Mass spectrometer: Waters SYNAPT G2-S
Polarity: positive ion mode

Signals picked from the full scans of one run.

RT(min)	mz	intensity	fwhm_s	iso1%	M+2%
0.57	663.450	3.5e4	4	42	-
0.59	232.134	7.9e3	3	-	-
0.59	832.236	7.0e3	7	-	-
0.59	209.153	5.0e3	5	-	-
0.59	219.137	3.8e3	4	-	-
0.59	273.075	3.3e3	4	-	-
0.61	216.138	3.3e5	4	-	-
0.61	202.121	5.9e4	4	-	-
0.61	173.083	1.6e4	4	-	-
0.61	145.087	1.5e4	3	-	-
0.61	188.106	7.5e3	4	15	-
0.61	167.106	6.4e3	3	-	-
0.61	119.085	6.0e3	6	-	-
0.61	204.138	5.7e3	4	-	-
0.61	139.039	5.2e3	4	-	-
0.61	214.122	5.2e3	3	-	-
0.61	373.105	4.0e3	3	-	-
0.63	255.064	8.1e5	4	13	-
0.63	285.074	7.4e4	4	12	-
0.63	313.069	6.9e4	3	14	-
0.63	323.057	5.0e4	4	13	-
0.63	225.053	7.8e3	4	-	-
0.63	199.075	5.7e3	4	-	-
0.63	227.070	5.0e3	4	-	-
0.64	234.148	1.4e5	4	12	-
0.64	190.122	2.7e4	4	-	-
0.64	270.079	2.7e4	4	14	-
0.64	243.101	2.5e4	4	-	-
0.64	123.044	2.4e4	5	7	-
0.64	175.148	9.3e3	4	-	-
0.64	133.064	9.0e3	4	-	-
0.64	107.049	7.8e3	4	-	-
0.64	211.169	6.8e3	4	-	-
0.64	193.158	6.8e3	4	-	-
0.64	121.101	6.7e3	5	-	-
0.64	118.065	5.8e3	12	-	-
0.64	335.021	5.3e3	4	-	-
0.64	192.138	4.6e3	4	-	-
0.64	357.110	4.3e3	4	-	-
0.64	148.075	4.0e3	5	-	-
0.64	176.107	4.0e3	5	-	-
0.64	105.069	3.5e3	6	-	-
0.64	251.161	3.4e3	4	-	-
0.66	230.117	4.6e3	5	-	-
0.66	176.070	4.5e3	5	-	-
0.66	173.132	3.1e3	4	-	-
0.68	271.059	4.5e4	6	14	-
0.68	191.117	2.8e4	3	-	-
0.68	164.070	2.0e4	4	-	-
0.68	174.091	1.1e4	4	-	-
0.68	449.251	6.3e3	5	-	-
0.68	211.144	4.7e3	7	-	-
0.68	124.075	4.3e3	4	-	-
0.68	173.107	3.4e3	5	-	-
0.68	193.049	3.3e3	6	-	-
0.68	160.076	3.2e3	7	-	-
0.68	167.154	2.8e3	4	-	-
0.69	156.101	7.9e3	3	-	-
0.69	250.143	5.9e3	4	-	-
0.69	187.122	3.9e3	4	-	-
0.69	196.133	3.8e3	4	-	-
0.69	246.112	3.6e3	5	-	-
0.69	153.138	2.9e3	4	-	-
0.71	134.060	2.4e5	4	-	-
0.71	128.107	4.8e4	3	-	-
0.71	106.065	1.7e4	4	-	-
0.71	110.060	8.0e3	5	-	-
0.71	177.102	3.9e3	13	-	-
0.71	225.160	3.2e3	8	-	-
0.73	351.015	1.4e4	5	17	-
0.73	140.070	5.6e3	4	-	-
0.75	285.074	6.9e4	3	13	-
0.75	162.054	3.0e4	4	10	-
0.75	209.128	2.0e4	4	-	-
0.75	127.086	5.1e3	4	-	-
0.75	152.070	5.0e3	5	-	-
0.75	124.042	4.2e3	3	-	-
0.75	196.096	3.1e3	7	-	-
0.76	122.060	1.1e5	4	-	-
0.76	202.016	7.7e4	4	-	-
0.76	335.021	7.4e4	3	-	-
0.76	301.069	1.3e4	4	-	-
0.76	166.086	8.6e3	5	-	-
0.76	190.086	8.4e3	8	10	-
0.76	144.102	7.1e3	3	-	-
0.76	153.089	5.5e3	3	-	-
0.76	162.091	5.1e3	4	-	-
0.76	151.122	4.4e3	7	-	-
0.76	180.101	4.0e3	6	-	-
0.76	227.139	3.5e3	5	-	-
0.76	203.117	3.2e3	4	-	-
0.76	207.113	3.2e3	8	-	-
0.76	149.059	3.2e3	14	-	-
0.78	298.095	4.3e4	3	-	-
0.78	168.113	3.6e4	3	-	-
0.78	136.061	2.9e4	3	-	-
0.78	123.055	2.3e4	3	-	-
0.78	175.126	1.4e4	3	-	-
0.78	365.155	1.4e4	3	-	-
0.78	174.091	1.1e4	4	-	-
0.78	133.085	1.1e4	4	-	-
0.78	219.137	1.0e4	4	-	-
0.78	409.181	1.0e4	5	-	-
0.78	349.182	9.9e3	3	-	-
0.78	379.166	9.2e3	3	-	-
0.78	305.155	7.9e3	5	-	-
0.78	251.090	7.5e3	6	-	-
0.78	237.123	7.5e3	4	-	-
0.78	154.097	7.4e3	3	-	-
0.78	237.148	6.4e3	3	-	-
0.78	146.060	6.0e3	6	-	-
0.78	126.022	6.0e3	3	-	-
0.78	177.112	5.8e3	5	-	-
0.78	191.106	5.7e3	4	-	-
0.78	137.107	5.6e3	4	-	-
0.78	196.169	5.6e3	3	-	-
0.78	321.130	5.1e3	5	-	-
0.78	151.111	5.0e3	6	-	-
0.78	153.054	4.7e3	8	-	-
0.78	316.120	4.7e3	6	-	-
0.78	393.208	4.5e3	3	-	-
0.78	184.108	4.5e3	3	-	-
0.78	177.127	4.3e3	4	-	-
0.78	180.112	4.2e3	3	-	-
0.78	372.230	4.2e3	3	-	-
0.78	182.081	4.0e3	4	-	-
0.78	133.101	3.8e3	4	-	-
0.78	178.086	3.8e3	6	-	-
0.78	137.059	3.7e3	4	-	-
0.78	216.138	3.7e3	8	-	-
0.78	179.106	3.7e3	3	-	-
0.78	145.101	3.6e3	6	-	-
0.78	297.137	3.6e3	5	-	-
0.78	165.091	3.3e3	4	-	-
0.78	191.143	3.2e3	4	-	-
0.78	135.080	3.2e3	4	-	-
0.78	181.085	3.2e3	4	-	-
0.78	149.096	3.2e3	10	-	-
0.78	197.128	3.1e3	11	-	-
0.78	290.139	3.1e3	5	-	-
0.78	126.055	3.0e3	5	-	-
0.78	137.096	3.0e3	4	-	-
0.78	121.064	2.9e3	6	-	-
0.78	262.109	2.9e3	7	-	-
0.78	109.101	2.9e3	6	-	-
0.78	130.065	2.8e3	6	-	-
0.78	169.097	2.8e3	5	-	-
0.78	242.174	2.7e3	6	-	-
0.80	410.179	9.6e4	4	19	-
0.80	234.148	3.1e4	5	-	-
0.80	127.039	1.5e4	6	-	-
0.80	298.200	1.3e4	4	-	-
0.80	215.084	1.3e4	6	-	-
0.80	266.138	7.2e3	6	20	-
0.80	279.082	6.1e3	5	-	-
0.80	265.153	5.3e3	6	-	-
0.80	167.081	4.7e3	7	-	-
0.80	356.242	4.5e3	4	-	-
0.80	231.139	4.0e3	5	-	-
0.80	211.107	3.7e3	8	-	-
0.80	200.107	3.6e3	9	-	-
0.80	163.111	3.5e3	7	-	-
0.80	189.127	3.3e3	5	-	-
0.80	195.101	3.1e3	5	-	-
0.80	226.143	2.9e3	4	-	-
0.80	238.144	2.9e3	7	-	-
0.80	358.257	2.9e3	5	-	-
0.81	245.095	2.3e4	4	-	-
0.81	398.252	1.3e4	5	-	-
0.81	252.159	9.8e3	13	19	-
0.81	239.139	5.9e3	7	-	-
0.81	330.226	4.8e3	4	-	-
0.81	278.136	4.4e3	4	-	-
0.81	256.154	4.1e3	4	-	-
0.81	377.151	3.5e3	4	-	-
0.81	134.096	3.4e3	11	-	-
0.81	223.143	3.3e3	7	-	-
0.81	250.143	2.9e3	9	-	-
0.84	310.162	1.6e4	6	15	-
0.84	166.122	6.1e3	12	-	-
0.84	168.065	5.5e3	23	-	-
0.84	462.265	2.9e3	4	-	-
0.86	153.066	4.2e4	21	8	-
0.86	188.074	8.7e3	7	11	6
0.86	264.120	3.4e3	9	24	-
0.86	208.096	2.9e3	14	-	-
0.88	281.149	3.1e3	9	-	-
0.88	242.138	3.1e3	9	-	-
0.88	181.122	2.8e3	11	-	-
0.89	253.155	3.1e3	16	-	-
0.91	374.252	1.5e4	6	19	-
0.91	270.169	6.8e3	15	19	-
0.91	103.054	6.1e3	17	-	-
0.93	131.049	8.8e3	16	12	-
0.96	297.143	3.5e3	17	-	-
1.01	154.050	2.0e4	20	8	-
1.01	181.097	7.0e3	15	-	-
1.01	684.200	4.5e3	13	64	-
1.03	136.039	1.1e5	20	-	-
1.03	142.086	3.7e3	15	11	-
